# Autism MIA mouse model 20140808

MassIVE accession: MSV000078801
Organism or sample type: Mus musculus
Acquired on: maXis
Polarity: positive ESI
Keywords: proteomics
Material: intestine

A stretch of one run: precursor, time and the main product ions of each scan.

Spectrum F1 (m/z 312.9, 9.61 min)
mz:276.9 ab:100
mz:294.9 ab:97
mz:312.9 ab:58
mz:277.9 ab:43
mz:295.9 ab:41
mz:296.1 ab:40
mz:292.4 ab:34
mz:296.9 ab:34
mz:266.9 ab:29
mz:301.7 ab:29
mz:232.0 ab:28
mz:131.1 ab:28
mz:259.9 ab:28
mz:146.1 ab:27
mz:154.0 ab:27
mz:190.6 ab:27
mz:300.4 ab:27
mz:79.1 ab:26
mz:136.1 ab:26
mz:300.9 ab:26
mz:130.6 ab:26
mz:254.9 ab:26
mz:197.1 ab:25
mz:187.1 ab:25
mz:125.2 ab:24
mz:102.1 ab:23
mz:280.6 ab:23
mz:251.9 ab:22
mz:258.9 ab:22
mz:307.9 ab:22
mz:241.9 ab:22
mz:297.1 ab:22
mz:220.8 ab:21
mz:278.9 ab:21
mz:119.7 ab:21
mz:207.0 ab:21

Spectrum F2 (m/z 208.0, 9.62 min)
mz:185.0 ab:100
mz:107.0 ab:48
mz:157.5 ab:46
mz:131.1 ab:45
mz:143.0 ab:44
mz:167.0 ab:44
mz:166.5 ab:43
mz:173.5 ab:43
mz:191.0 ab:43
mz:86.2 ab:41
mz:99.0 ab:39
mz:167.0 ab:39
mz:134.9 ab:37
mz:174.4 ab:37
mz:139.0 ab:36
mz:141.0 ab:36
mz:193.3 ab:36
mz:92.7 ab:35
mz:116.4 ab:35
mz:150.5 ab:34
mz:178.0 ab:34
mz:157.1 ab:34
mz:176.9 ab:33
mz:105.0 ab:32
mz:195.5 ab:32
mz:123.0 ab:31
mz:157.0 ab:30
mz:141.9 ab:30
mz:176.0 ab:24
mz:154.0 ab:22
mz:173.0 ab:21
mz:187.0 ab:20
mz:204.9 ab:18
mz:126.3 ab:17
mz:145.1 ab:16
mz:146.4 ab:16

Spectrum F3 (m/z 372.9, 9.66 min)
mz:354.9 ab:100
mz:372.9 ab:66
mz:336.9 ab:46
mz:372.9 ab:40
mz:355.9 ab:31
mz:328.6 ab:28
mz:346.9 ab:25
mz:298.9 ab:24
mz:328.9 ab:24
mz:270.4 ab:22
mz:331.9 ab:22
mz:89.8 ab:21
mz:297.9 ab:21
mz:339.4 ab:20
mz:229.1 ab:19
mz:293.0 ab:18
mz:73.2 ab:18
mz:153.1 ab:18
mz:199.0 ab:18
mz:346.5 ab:18
mz:356.9 ab:18
mz:185.9 ab:18
mz:318.9 ab:18
mz:201.1 ab:17
mz:312.9 ab:17
mz:159.0 ab:17
mz:235.4 ab:17
mz:337.9 ab:17
mz:344.9 ab:17
mz:348.0 ab:17
mz:218.0 ab:16
mz:321.9 ab:16
mz:333.4 ab:16
mz:338.9 ab:16
mz:315.4 ab:16
mz:322.4 ab:16

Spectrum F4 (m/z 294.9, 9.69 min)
mz:197.9 ab:100
mz:240.9 ab:54
mz:222.4 ab:49
mz:270.9 ab:48
mz:235.9 ab:47
mz:220.9 ab:44
mz:193.5 ab:43
mz:245.9 ab:43
mz:265.1 ab:43
mz:281.9 ab:42
mz:277.2 ab:41
mz:217.0 ab:40
mz:218.9 ab:40
mz:269.9 ab:40
mz:275.9 ab:40
mz:215.9 ab:39
mz:203.9 ab:38
mz:273.9 ab:38
mz:281.9 ab:38
mz:260.9 ab:37
mz:155.9 ab:37
mz:160.1 ab:37
mz:198.0 ab:37
mz:239.2 ab:35
mz:262.9 ab:35
mz:96.8 ab:34
mz:101.9 ab:34
mz:86.0 ab:34
mz:186.9 ab:34
mz:235.0 ab:34
mz:276.9 ab:34
mz:95.1 ab:33
mz:215.9 ab:33
mz:258.1 ab:31
mz:161.0 ab:31
mz:235.9 ab:31

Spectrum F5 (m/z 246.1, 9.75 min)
mz:245.9 ab:100
mz:212.9 ab:86
mz:233.9 ab:49
mz:213.0 ab:47
mz:239.9 ab:45
mz:229.0 ab:42
mz:85.1 ab:40
mz:189.5 ab:40
mz:211.9 ab:40
mz:218.0 ab:40
mz:223.9 ab:40
mz:236.0 ab:40
mz:194.9 ab:39
mz:197.9 ab:39
mz:213.9 ab:39
mz:133.1 ab:36
mz:192.0 ab:36
mz:164.0 ab:35
mz:181.6 ab:35
mz:209.4 ab:35
mz:172.9 ab:34
mz:139.0 ab:33
mz:157.0 ab:33
mz:224.6 ab:33
mz:198.9 ab:32
mz:246.1 ab:32
mz:196.9 ab:32
mz:182.9 ab:30
mz:231.9 ab:30
mz:115.2 ab:29
mz:187.6 ab:29
mz:204.9 ab:29
mz:222.9 ab:29
mz:118.9 ab:28
mz:226.0 ab:28
mz:230.9 ab:28

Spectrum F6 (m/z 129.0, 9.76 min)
mz:106.5 ab:100
mz:116.5 ab:96
mz:116.9 ab:89
mz:95.0 ab:85
mz:118.0 ab:70
mz:111.0 ab:66
mz:74.0 ab:21

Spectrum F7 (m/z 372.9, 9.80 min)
mz:354.9 ab:100
mz:372.9 ab:88
mz:337.9 ab:74
mz:327.9 ab:54
mz:270.9 ab:53
mz:329.2 ab:52
mz:302.9 ab:51
mz:315.9 ab:50
mz:356.9 ab:48
mz:302.4 ab:45
mz:199.0 ab:44
mz:290.9 ab:44
mz:282.4 ab:43
mz:336.9 ab:43
mz:341.4 ab:42
mz:357.9 ab:42
mz:335.9 ab:40
mz:227.9 ab:39
mz:371.2 ab:39
mz:291.4 ab:37
mz:324.9 ab:37
mz:369.9 ab:37
mz:181.0 ab:36
mz:194.9 ab:35
mz:320.9 ab:35
mz:360.6 ab:34
mz:300.9 ab:33
mz:254.4 ab:32
mz:314.9 ab:30
mz:282.9 ab:30
mz:336.9 ab:30
mz:354.9 ab:30
mz:318.9 ab:27
mz:249.0 ab:26
mz:318.9 ab:25
mz:355.9 ab:25

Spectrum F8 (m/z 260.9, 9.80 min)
mz:246.1 ab:100
mz:235.0 ab:91
mz:228.1 ab:61
mz:244.9 ab:56
mz:134.0 ab:51
mz:198.9 ab:51
mz:218.1 ab:47
mz:226.9 ab:41
mz:165.0 ab:35
mz:190.5 ab:34
mz:85.1 ab:34
mz:216.4 ab:33
mz:144.0 ab:32
mz:231.9 ab:32
mz:191.7 ab:31
mz:200.1 ab:31
mz:248.9 ab:30
mz:163.1 ab:29
mz:261.2 ab:29
mz:236.9 ab:29
mz:261.1 ab:29
mz:173.9 ab:28
mz:185.9 ab:28
mz:205.0 ab:28
mz:216.9 ab:28
mz:143.0 ab:27
mz:213.0 ab:27
mz:128.1 ab:26
mz:189.4 ab:26
mz:203.9 ab:26
mz:72.1 ab:26
mz:126.0 ab:26
mz:122.1 ab:25
mz:146.0 ab:24
mz:243.0 ab:24
mz:200.9 ab:24

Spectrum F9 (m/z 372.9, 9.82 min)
mz:354.9 ab:100
mz:355.9 ab:50
mz:318.9 ab:49
mz:336.9 ab:41
mz:356.9 ab:40
mz:335.5 ab:38
mz:368.9 ab:38
mz:345.8 ab:35
mz:319.9 ab:34
mz:372.9 ab:33
mz:311.9 ab:32
mz:338.0 ab:32
mz:98.1 ab:32
mz:163.1 ab:31
mz:320.4 ab:31
mz:134.9 ab:31
mz:361.9 ab:31
mz:218.2 ab:29
mz:372.9 ab:29
mz:243.9 ab:28
mz:330.9 ab:28
mz:156.9 ab:28
mz:162.9 ab:28
mz:319.9 ab:28
mz:314.9 ab:27
mz:70.0 ab:26
mz:320.9 ab:26
mz:359.9 ab:26
mz:196.3 ab:26
mz:299.9 ab:26
mz:324.8 ab:26
mz:330.4 ab:26
mz:342.4 ab:26
mz:312.9 ab:25
mz:314.9 ab:25
mz:340.9 ab:25

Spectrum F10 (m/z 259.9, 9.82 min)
mz:244.9 ab:100
mz:201.1 ab:44
mz:198.9 ab:40
mz:175.9 ab:32
mz:236.0 ab:32
mz:240.0 ab:32
mz:134.0 ab:32
mz:246.1 ab:32
mz:172.5 ab:31
mz:226.9 ab:30
mz:116.9 ab:30
mz:250.3 ab:29
mz:182.9 ab:28
mz:230.9 ab:28
mz:164.0 ab:28
mz:202.0 ab:27
mz:242.4 ab:27
mz:97.0 ab:27
mz:127.1 ab:27
mz:131.1 ab:27
mz:181.0 ab:26
mz:223.4 ab:26
mz:252.9 ab:26
mz:108.0 ab:25
mz:144.1 ab:25
mz:241.0 ab:25
mz:252.4 ab:25
mz:130.0 ab:24
mz:234.9 ab:24
mz:253.0 ab:24
mz:148.1 ab:24
mz:229.5 ab:24
mz:212.9 ab:23
mz:172.9 ab:22
mz:194.9 ab:22
mz:226.9 ab:22

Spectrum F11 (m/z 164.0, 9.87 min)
mz:134.0 ab:100
mz:125.0 ab:32
mz:143.0 ab:32
mz:116.0 ab:22
mz:88.9 ab:15
mz:129.0 ab:14
mz:98.0 ab:13
mz:146.0 ab:12
mz:134.5 ab:12
mz:143.5 ab:12
mz:50.9 ab:12
mz:144.0 ab:12
mz:155.0 ab:12
mz:155.5 ab:11
mz:135.0 ab:11
mz:107.0 ab:11
mz:125.5 ab:11
mz:151.5 ab:11
mz:142.5 ab:11
mz:119.0 ab:10
mz:138.1 ab:10
mz:73.6 ab:10
mz:123.0 ab:10
mz:117.0 ab:9
mz:133.0 ab:9
mz:145.0 ab:9
mz:157.0 ab:9
mz:152.0 ab:9
mz:126.0 ab:8
mz:129.0 ab:8
mz:152.9 ab:8
mz:161.0 ab:8
mz:124.4 ab:7
mz:125.9 ab:7
mz:164.0 ab:7
mz:126.6 ab:6

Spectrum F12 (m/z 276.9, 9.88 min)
mz:180.9 ab:100
mz:199.0 ab:100
mz:234.9 ab:75
mz:72.6 ab:57
mz:276.9 ab:52
mz:256.9 ab:50
mz:155.0 ab:49
mz:215.4 ab:48
mz:114.3 ab:47
mz:198.9 ab:46
mz:196.9 ab:45
mz:259.0 ab:45
mz:268.3 ab:45
mz:216.4 ab:44
mz:232.9 ab:44
mz:110.7 ab:43
mz:181.9 ab:43
mz:243.1 ab:43
mz:160.9 ab:43
mz:221.2 ab:43
mz:221.9 ab:43
mz:209.9 ab:42
mz:260.0 ab:42
mz:262.9 ab:42
mz:123.1 ab:41
mz:134.9 ab:41
mz:217.0 ab:41
mz:46.8 ab:40
mz:158.9 ab:40
mz:171.0 ab:40
mz:259.4 ab:40
mz:268.7 ab:40
mz:199.8 ab:39
mz:253.0 ab:37
mz:153.0 ab:37
mz:251.9 ab:37

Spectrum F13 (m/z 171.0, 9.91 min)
mz:134.0 ab:100
mz:134.9 ab:76
mz:155.5 ab:65
mz:155.0 ab:61
mz:143.5 ab:53
mz:164.0 ab:50
mz:125.0 ab:50
mz:147.0 ab:50
mz:116.0 ab:49
mz:171.0 ab:48
mz:153.0 ab:47
mz:131.0 ab:44
mz:98.0 ab:43
mz:115.0 ab:43
mz:70.3 ab:42
mz:116.9 ab:41
mz:143.0 ab:40
mz:63.7 ab:39
mz:143.0 ab:39
mz:155.0 ab:39
mz:171.0 ab:39
mz:142.0 ab:37
mz:89.5 ab:36
mz:136.9 ab:36
mz:115.8 ab:32
mz:99.8 ab:32
mz:129.6 ab:32
mz:111.0 ab:29
mz:126.0 ab:26
mz:107.0 ab:20
mz:153.2 ab:15
mz:153.0 ab:12
mz:61.9 ab:5

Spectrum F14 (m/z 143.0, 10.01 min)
mz:134.0 ab:100
mz:143.0 ab:45
mz:116.0 ab:42
mz:98.0 ab:34
mz:125.0 ab:29
mz:116.5 ab:28
mz:126.0 ab:28
mz:101.0 ab:25
mz:89.0 ab:24
mz:139.0 ab:24
mz:107.0 ab:23
mz:143.0 ab:23
mz:107.0 ab:21
mz:116.9 ab:20
mz:134.9 ab:19
mz:141.0 ab:17
mz:136.2 ab:13
mz:143.3 ab:8
mz:135.0 ab:7
mz:49.8 ab:3

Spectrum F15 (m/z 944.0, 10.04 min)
mz:944.0 ab:100
mz:814.1 ab:38
mz:853.2 ab:31
mz:728.7 ab:26
mz:931.0 ab:17
mz:710.2 ab:15
mz:940.2 ab:13

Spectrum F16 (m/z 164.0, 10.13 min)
mz:134.0 ab:100
mz:125.0 ab:94
mz:143.0 ab:36
mz:146.0 ab:29
mz:87.0 ab:28
mz:136.9 ab:24
mz:147.4 ab:24
mz:143.5 ab:23
mz:124.9 ab:23
mz:135.0 ab:22
mz:155.5 ab:22
mz:138.4 ab:21
mz:162.4 ab:21
mz:164.0 ab:21
mz:116.0 ab:21
mz:152.0 ab:21
mz:105.0 ab:19
mz:107.0 ab:19
mz:134.0 ab:19
mz:80.5 ab:19
mz:127.9 ab:19
mz:62.3 ab:18
mz:97.7 ab:18
mz:153.0 ab:17
mz:99.0 ab:16
mz:143.1 ab:16
mz:135.5 ab:15
mz:143.9 ab:15
mz:125.0 ab:15
mz:134.9 ab:15
mz:144.0 ab:14
mz:45.5 ab:14
mz:120.1 ab:14
mz:162.0 ab:13
mz:114.7 ab:13
mz:139.0 ab:12

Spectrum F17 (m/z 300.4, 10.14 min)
mz:260.9 ab:100
mz:269.9 ab:73
mz:243.9 ab:64
mz:251.9 ab:57
mz:256.0 ab:57
mz:266.2 ab:55
mz:212.9 ab:53
mz:232.4 ab:52
mz:269.9 ab:51
mz:278.0 ab:50
mz:234.4 ab:47
mz:235.5 ab:47
mz:263.0 ab:47
mz:284.9 ab:47
mz:291.4 ab:47
mz:293.4 ab:47
mz:231.0 ab:46
mz:298.9 ab:43
mz:260.1 ab:42
mz:223.1 ab:41
mz:255.0 ab:41
mz:194.9 ab:41
mz:280.9 ab:41
mz:250.9 ab:40
mz:185.0 ab:39
mz:257.2 ab:38
mz:262.9 ab:37
mz:173.0 ab:36
mz:272.8 ab:36
mz:107.0 ab:35
mz:226.9 ab:34
mz:230.9 ab:34
mz:272.9 ab:33
mz:282.0 ab:33
mz:185.1 ab:32
mz:234.9 ab:32

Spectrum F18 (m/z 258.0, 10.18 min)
mz:234.9 ab:100
mz:250.9 ab:57
mz:164.0 ab:49
mz:143.0 ab:47
mz:232.4 ab:47
mz:219.4 ab:45
mz:185.4 ab:43
mz:191.9 ab:43
mz:126.6 ab:41
mz:220.9 ab:40
mz:173.0 ab:40
mz:183.9 ab:39
mz:201.0 ab:37
mz:232.9 ab:36
mz:195.9 ab:36
mz:205.0 ab:36
mz:212.9 ab:36
mz:216.9 ab:36
mz:106.4 ab:35
mz:239.9 ab:35
mz:253.0 ab:34
mz:200.9 ab:33
mz:219.9 ab:33
mz:250.4 ab:33
mz:123.4 ab:31
mz:218.0 ab:31
mz:219.8 ab:31
mz:114.1 ab:30
mz:140.9 ab:30
mz:248.9 ab:30
mz:239.0 ab:29
mz:134.9 ab:29
mz:238.9 ab:29
mz:248.9 ab:29
mz:194.9 ab:28
mz:225.1 ab:28

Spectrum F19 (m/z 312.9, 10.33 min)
mz:276.9 ab:100
mz:312.9 ab:76
mz:294.9 ab:54
mz:237.9 ab:45
mz:276.9 ab:30
mz:267.9 ab:28
mz:299.9 ab:27
mz:269.9 ab:26
mz:300.9 ab:26
mz:151.7 ab:25
mz:262.4 ab:25
mz:286.9 ab:25
mz:200.4 ab:24
mz:235.9 ab:24
mz:282.9 ab:24
mz:268.9 ab:24
mz:295.4 ab:24
mz:258.9 ab:23
mz:280.4 ab:23
mz:290.9 ab:23
mz:282.9 ab:22
mz:231.9 ab:21
mz:263.4 ab:21
mz:296.9 ab:21
mz:258.9 ab:21
mz:296.9 ab:21
mz:168.4 ab:20
mz:259.4 ab:20
mz:264.9 ab:20
mz:309.4 ab:20
mz:198.9 ab:19
mz:259.9 ab:19
mz:309.9 ab:19
mz:202.9 ab:18
mz:127.6 ab:18
mz:308.2 ab:18

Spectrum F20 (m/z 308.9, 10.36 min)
mz:269.9 ab:100
mz:234.9 ab:59
mz:290.9 ab:59
mz:197.1 ab:54
mz:260.9 ab:49
mz:248.9 ab:47
mz:266.9 ab:45
mz:262.0 ab:44
mz:289.8 ab:42
mz:171.1 ab:39
mz:265.6 ab:39
mz:296.9 ab:38
mz:230.9 ab:37
mz:247.9 ab:37
mz:260.4 ab:37
mz:288.2 ab:37
mz:223.0 ab:36
mz:290.7 ab:36
mz:224.9 ab:35
mz:240.9 ab:35
mz:270.4 ab:35
mz:193.4 ab:34
mz:250.9 ab:34
mz:299.9 ab:34
mz:198.9 ab:31
mz:213.0 ab:31
mz:228.9 ab:31
mz:251.0 ab:31
mz:175.3 ab:30
mz:307.0 ab:30
mz:116.1 ab:29
mz:284.9 ab:29
mz:294.9 ab:29
mz:290.1 ab:28
mz:270.9 ab:28
mz:287.0 ab:28

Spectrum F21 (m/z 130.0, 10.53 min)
mz:116.9 ab:100
mz:106.5 ab:90
mz:72.5 ab:87
mz:111.7 ab:79
mz:115.5 ab:72
mz:97.5 ab:54
mz:83.3 ab:38
mz:49.8 ab:37
mz:122.3 ab:26
mz:117.7 ab:18
mz:51.0 ab:16

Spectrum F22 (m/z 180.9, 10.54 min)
mz:134.9 ab:100
mz:140.0 ab:69
mz:142.0 ab:62
mz:138.9 ab:51
mz:53.3 ab:48
mz:140.5 ab:48
mz:127.0 ab:48
mz:123.1 ab:45
mz:107.0 ab:44
mz:134.0 ab:42
mz:170.0 ab:42
mz:172.5 ab:41
mz:108.1 ab:38
mz:150.1 ab:38
mz:108.0 ab:36
mz:114.0 ab:34
mz:70.4 ab:34
mz:157.6 ab:34
mz:98.0 ab:32
mz:161.0 ab:31
mz:135.9 ab:27
mz:70.3 ab:26
mz:153.0 ab:25
mz:160.0 ab:23
mz:128.9 ab:20
mz:137.9 ab:15
mz:154.5 ab:13
mz:172.3 ab:13
mz:153.3 ab:10
mz:167.5 ab:10
mz:172.0 ab:7

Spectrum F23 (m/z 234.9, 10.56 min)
mz:235.0 ab:100
mz:198.9 ab:58
mz:216.9 ab:39
mz:134.9 ab:34
mz:221.9 ab:33
mz:100.7 ab:31
mz:173.9 ab:29
mz:182.7 ab:28
mz:132.9 ab:26
mz:52.6 ab:26
mz:200.9 ab:25
mz:201.0 ab:24
mz:215.0 ab:24
mz:91.0 ab:24
mz:154.1 ab:23
mz:235.2 ab:23
mz:205.4 ab:23
mz:146.0 ab:22
mz:155.2 ab:22
mz:163.2 ab:22
mz:181.3 ab:22
mz:157.9 ab:21
mz:186.9 ab:21
mz:153.1 ab:21
mz:169.0 ab:21
mz:193.0 ab:21
mz:193.9 ab:21
mz:207.1 ab:21
mz:208.6 ab:21
mz:212.9 ab:21
mz:222.1 ab:21
mz:226.0 ab:21
mz:170.9 ab:20
mz:180.9 ab:20
mz:195.0 ab:20
mz:197.9 ab:20

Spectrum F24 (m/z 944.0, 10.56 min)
mz:944.0 ab:100
mz:730.7 ab:30
mz:903.9 ab:30
mz:758.6 ab:23
mz:724.7 ab:22
mz:881.2 ab:18
mz:850.4 ab:17
mz:874.3 ab:17
mz:870.6 ab:15
mz:182.2 ab:13
mz:928.7 ab:12
mz:261.9 ab:11
mz:138.2 ab:3
mz:342.5 ab:3

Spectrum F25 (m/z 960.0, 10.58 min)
mz:960.0 ab:100
mz:830.7 ab:21
mz:788.6 ab:15
mz:891.6 ab:13
mz:817.2 ab:12
mz:896.9 ab:12
mz:959.8 ab:11
mz:959.8 ab:10
mz:949.4 ab:10
mz:960.2 ab:9
mz:856.1 ab:9
mz:953.0 ab:8
mz:960.3 ab:8
mz:753.0 ab:8
mz:762.6 ab:6
mz:849.6 ab:5
mz:960.1 ab:5
mz:592.0 ab:2

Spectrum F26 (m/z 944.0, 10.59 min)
mz:944.0 ab:100
mz:558.9 ab:59
mz:944.1 ab:53
mz:866.0 ab:27
mz:350.1 ab:23
mz:813.6 ab:21
mz:910.6 ab:21
mz:237.4 ab:8
mz:509.2 ab:4
mz:922.3 ab:4

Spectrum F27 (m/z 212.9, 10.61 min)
mz:134.0 ab:100
mz:125.0 ab:53
mz:134.5 ab:28
mz:143.0 ab:26
mz:173.0 ab:22
mz:116.5 ab:19
mz:107.0 ab:17
mz:171.0 ab:17
mz:126.0 ab:16
mz:167.0 ab:15
mz:135.0 ab:13
mz:129.0 ab:12
mz:136.5 ab:12
mz:173.5 ab:12
mz:58.7 ab:11
mz:144.0 ab:11
mz:174.0 ab:11
mz:203.5 ab:11
mz:165.0 ab:11
mz:98.0 ab:10
mz:125.5 ab:10
mz:155.5 ab:10
mz:175.0 ab:10
mz:155.0 ab:10
mz:46.8 ab:10
mz:149.0 ab:10
mz:170.4 ab:10
mz:127.6 ab:9
mz:162.0 ab:9
mz:116.0 ab:9
mz:143.5 ab:9
mz:45.1 ab:9
mz:126.0 ab:9
mz:189.0 ab:9
mz:169.0 ab:9
mz:117.0 ab:9

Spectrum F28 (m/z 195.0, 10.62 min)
mz:157.0 ab:100
mz:175.0 ab:64
mz:134.9 ab:58
mz:153.0 ab:39
mz:172.5 ab:38
mz:173.0 ab:38
mz:171.0 ab:37
mz:157.5 ab:36
mz:118.9 ab:34
mz:148.0 ab:32
mz:181.1 ab:32
mz:134.0 ab:31
mz:166.2 ab:31
mz:90.5 ab:30
mz:184.0 ab:30
mz:149.5 ab:29
mz:73.7 ab:28
mz:141.3 ab:28
mz:111.0 ab:28
mz:121.0 ab:27
mz:145.0 ab:26
mz:183.0 ab:26
mz:116.9 ab:24
mz:139.0 ab:22
mz:116.9 ab:21
mz:193.0 ab:17
mz:160.7 ab:15
mz:143.0 ab:13

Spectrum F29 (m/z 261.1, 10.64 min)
mz:246.1 ab:100
mz:200.1 ab:59
mz:228.1 ab:50
mz:148.1 ab:48
mz:235.0 ab:35
mz:244.9 ab:32
mz:216.9 ab:30
mz:184.9 ab:24
mz:125.0 ab:24
mz:154.0 ab:23
mz:144.1 ab:23
mz:248.9 ab:23
mz:47.7 ab:22
mz:162.9 ab:21
mz:200.4 ab:21
mz:175.4 ab:21
mz:250.5 ab:21
mz:260.9 ab:21
mz:197.1 ab:20
mz:117.6 ab:20
mz:149.1 ab:20
mz:173.0 ab:20
mz:261.1 ab:20
mz:191.9 ab:20
mz:137.1 ab:19
mz:182.9 ab:19
mz:185.9 ab:19
mz:212.4 ab:19
mz:125.2 ab:18
mz:182.9 ab:18
mz:215.7 ab:18
mz:139.0 ab:18
mz:140.1 ab:18
mz:198.9 ab:18
mz:109.1 ab:17
mz:164.9 ab:17

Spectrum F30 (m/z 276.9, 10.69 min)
mz:235.0 ab:100
mz:181.0 ab:84
mz:253.0 ab:65
mz:134.9 ab:61
mz:230.9 ab:54
mz:199.0 ab:49
mz:266.9 ab:49
mz:162.9 ab:46
mz:216.9 ab:43
mz:171.0 ab:42
mz:232.1 ab:40
mz:251.9 ab:39
mz:222.4 ab:38
mz:70.1 ab:37
mz:89.1 ab:37
mz:95.6 ab:37
mz:154.9 ab:36
mz:189.0 ab:36
mz:235.9 ab:36
mz:183.9 ab:35
mz:200.0 ab:34
mz:276.9 ab:34
mz:115.9 ab:34
mz:262.0 ab:34
mz:153.0 ab:32
mz:167.0 ab:31
mz:194.5 ab:31
mz:198.9 ab:31
mz:47.5 ab:30
mz:181.9 ab:30
mz:197.9 ab:30
mz:236.9 ab:30
mz:257.0 ab:30
mz:127.3 ab:29
mz:236.9 ab:29
mz:235.2 ab:28
